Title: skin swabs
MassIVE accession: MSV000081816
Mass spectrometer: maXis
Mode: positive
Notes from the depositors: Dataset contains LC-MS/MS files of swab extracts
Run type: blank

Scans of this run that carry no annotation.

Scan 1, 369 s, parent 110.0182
strong (>30%): 77.9969 110.0208
medium (5-30%): 83.9950 87.0045 99.0125
weak (<5%): 98.8555

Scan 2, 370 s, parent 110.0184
strong (>30%): 110.0200
medium (5-30%): 87.0016 91.0984 99.0144 100.8789

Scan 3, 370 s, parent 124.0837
strong (>30%): 102.9557 124.0854

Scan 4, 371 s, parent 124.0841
strong (>30%): 124.0857
medium (5-30%): 96.8409

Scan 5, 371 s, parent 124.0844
strong (>30%): 124.0850
weak (<5%): 115.9546

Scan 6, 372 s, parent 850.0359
strong (>30%): 228.1187 351.8082 808.0038
medium (5-30%): 218.0568 256.8158 359.9344 412.7369 440.9415 458.5529 476.1544 507.9645 583.9720 608.7559 609.7726 610.9782 636.3422 655.9260 656.9777 661.7166 703.2007 738.3469 781.9848 787.9952 808.9847 809.0217 850.0328
weak (<5%): 676.2346

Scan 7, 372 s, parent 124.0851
strong (>30%): 124.0869
medium (5-30%): 99.9478

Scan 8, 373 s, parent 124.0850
strong (>30%): 124.0847

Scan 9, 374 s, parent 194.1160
strong (>30%): 194.1176
medium (5-30%): 135.0337 151.9334 169.9454 170.9912 171.9447 172.9761

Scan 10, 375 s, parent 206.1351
strong (>30%): 206.1378
medium (5-30%): 164.9415 170.1150 188.1279
weak (<5%): 95.0477 102.0505

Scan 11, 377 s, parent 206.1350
strong (>30%): 206.1381
medium (5-30%): 76.0711 102.0506 152.9785 188.1277
weak (<5%): 83.0212 125.9861 128.9674 152.1113 158.9613 170.1134 171.1189 172.1315 189.1288 190.0919 191.0070

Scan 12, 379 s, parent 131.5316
strong (>30%): 99.5121 108.5136
medium (5-30%): 111.0215

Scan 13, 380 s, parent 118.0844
strong (>30%): 118.0858
medium (5-30%): 108.0146

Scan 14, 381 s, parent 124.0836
strong (>30%): 124.0833
medium (5-30%): 115.9622

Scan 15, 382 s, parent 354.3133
strong (>30%): 140.0679 228.1172 313.2993 314.2955 331.3079
medium (5-30%): 95.0275 118.0720 295.2168 332.2935 338.2393 352.0382

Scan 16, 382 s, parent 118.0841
strong (>30%): 118.0879
medium (5-30%): 117.9576

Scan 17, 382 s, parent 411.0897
strong (>30%): 411.0918
medium (5-30%): 101.0600 238.9222 265.1218 266.1023 350.2573 364.0204 368.9598 395.3607
weak (<5%): 228.1203 368.4130 392.3640

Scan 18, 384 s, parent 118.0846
strong (>30%): 118.0845
medium (5-30%): 113.9637

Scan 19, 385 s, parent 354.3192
strong (>30%): 101.9529 129.0738 313.2885 331.3080
medium (5-30%): 97.0430 99.0611 147.0838 210.8112 228.1128 228.1352 258.2283 261.8404 262.0728 295.2753 312.2810 332.2982 338.3348 352.3462

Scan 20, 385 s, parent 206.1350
strong (>30%): 206.1382
medium (5-30%): 103.0579 170.1135 188.1267 189.1328
weak (<5%): 100.9533 121.0870 158.1222 170.0796 171.1233

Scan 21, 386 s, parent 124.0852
strong (>30%): 124.0855
medium (5-30%): 124.0384
weak (<5%): 124.3137

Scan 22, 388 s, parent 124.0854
strong (>30%): 124.0846
medium (5-30%): 84.9573 105.9519
weak (<5%): 107.0588

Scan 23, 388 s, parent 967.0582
strong (>30%): 689.0317 922.0078 923.0396
medium (5-30%): 156.9862 228.1198 229.1221 314.9585 359.2205 360.9322 401.9463 456.9452 546.9537 633.7088 657.6497 691.9254 714.5144 715.7545 773.0619 789.9974 790.0414 829.6586 867.8933 874.9527 921.9281 924.0125 928.7507 964.8491
weak (<5%): 232.9078 717.7317

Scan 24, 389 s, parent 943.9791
strong (>30%): 943.9917
medium (5-30%): 228.1272 244.0544 320.0468 358.6525 382.1881 434.9919 438.8171 505.2746 527.8068 550.8769 710.7078 733.9935 799.0867 828.0739 851.8685 905.2582 942.0264
weak (<5%): 483.7304

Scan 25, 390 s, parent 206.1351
strong (>30%): 206.1385
medium (5-30%): 170.1145 188.1293
weak (<5%): 165.9577 188.1597

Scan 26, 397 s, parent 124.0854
strong (>30%): 124.0854
medium (5-30%): 112.9543

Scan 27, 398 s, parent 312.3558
strong (>30%): 165.0438 171.1037 233.0707 268.0932 310.2961 310.3563

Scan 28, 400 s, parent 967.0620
strong (>30%): 922.0020
medium (5-30%): 115.0777 228.1127 241.1561 250.9147 265.0868 301.8366 317.2111 322.0223 333.9768 362.0164 466.8626 531.8643 545.8055 565.9545 628.5500 657.9651 679.5641 697.4274 700.0515 746.4816 790.0940 841.6488 883.2606 899.1899 901.8738 927.3355 944.9329 951.0930 956.7646 964.7105 965.5608
weak (<5%): 695.2156 758.6270 789.9662

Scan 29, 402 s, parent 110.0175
strong (>30%): 87.0042 110.0191
medium (5-30%): 88.0030 88.0233 90.0044 99.0136

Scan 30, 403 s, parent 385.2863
strong (>30%): 385.2910
medium (5-30%): 195.0932 252.0545 304.9732 369.0572 383.3280

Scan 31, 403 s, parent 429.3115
strong (>30%): 127.1510 226.1035 371.9518 372.9093
medium (5-30%): 297.0760 365.1522

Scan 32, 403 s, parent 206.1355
strong (>30%): 206.1374
medium (5-30%): 76.0722 188.1279
weak (<5%): 80.9463 102.0510 102.8820 152.1101 170.1167

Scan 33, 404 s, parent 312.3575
strong (>30%): 80.9462 168.9806 198.2298 218.8032 263.8716 270.3170 275.1580 288.9123 293.2399 298.2621
medium (5-30%): 183.2050

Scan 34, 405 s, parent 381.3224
strong (>30%): 381.3279
medium (5-30%): 82.9426 196.8709 227.9488 253.0707 295.1144 304.9449 311.0559 318.8791 333.9577 338.3757 341.1963 345.2683 352.0680 354.2243 363.2992 364.3224 366.3000
weak (<5%): 198.8567

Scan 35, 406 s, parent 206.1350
strong (>30%): 206.1368
medium (5-30%): 76.0762 152.1028 170.1152 188.1285

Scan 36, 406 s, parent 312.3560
strong (>30%): 139.9075 141.1640 183.9689 214.9524 252.2299 273.8699

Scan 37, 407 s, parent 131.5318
strong (>30%): 90.9053 91.0159 103.9535 112.0179 113.0591
medium (5-30%): 123.9734

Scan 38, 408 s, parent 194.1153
strong (>30%): 107.9568 135.0412 151.9470 154.9626

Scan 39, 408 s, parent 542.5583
strong (>30%): 542.5656
medium (5-30%): 125.0677 127.0959 161.0172 242.1766 246.9792 290.2916 299.3474 321.0173 337.9898 338.0227 436.1929 446.9200 491.4828 510.0050 520.3333 540.4243 540.7599

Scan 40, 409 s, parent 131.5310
strong (>30%): 95.0629 111.0183 113.0676 128.9642
